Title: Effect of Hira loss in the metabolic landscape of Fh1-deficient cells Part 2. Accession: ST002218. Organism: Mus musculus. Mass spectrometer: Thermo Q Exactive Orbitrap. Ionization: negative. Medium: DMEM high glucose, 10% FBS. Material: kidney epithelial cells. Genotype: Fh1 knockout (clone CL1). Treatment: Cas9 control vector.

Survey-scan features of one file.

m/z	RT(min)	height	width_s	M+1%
400.868	18.92	4.5e5	24	-
370.873	18.92	1.1e5	62	-
330.881	18.92	1.1e5	64	-
98.025	18.95	7.3e5	12	-
117.019	18.95	4.5e5	10	5
96.009	18.95	3.3e5	69	-
440.861	18.95	1.4e5	30	-
506.833	18.95	9.1e4	8	-
73.030	18.97	7.2e5	17	-
128.035	18.99	8.8e5	5	-
94.993	18.99	6.8e5	42	-
84.009	19.03	5.1e5	18	-
219.164	19.05	9.5e4	109	-
73.030	19.09	7.1e5	9	-
224.916	19.09	2.8e5	106	-
436.845	19.09	8.5e4	41	-
246.930	19.16	9.9e4	143	-
266.929	19.18	1.4e5	146	-
264.908	19.20	1.7e5	76	-
84.009	19.27	5.0e5	15	7
98.025	19.29	7.2e5	12	-
158.944	19.29	2.1e5	262	-
106.041	19.29	1.9e5	13	-
128.035	19.31	9.0e5	21	-
73.030	19.39	6.7e5	9	-
129.092	19.41	1.2e6	5	-
100.986	19.41	1.0e6	15	-
98.025	19.41	7.3e5	5	-
83.025	19.41	1.3e5	5	-
129.056	19.44	3.4e5	120	9
128.035	19.46	8.8e5	11	-
222.915	19.46	1.1e5	151	-
338.989	19.46	9.4e4	151	-
98.025	19.54	7.2e5	17	-
78.959	19.56	1.0e5	44	-
129.092	19.59	1.2e6	15	-
80.965	19.59	2.8e5	82	-
180.958	19.59	1.2e5	156	-
73.030	19.61	6.8e5	14	-
116.929	19.65	1.2e6	5	-
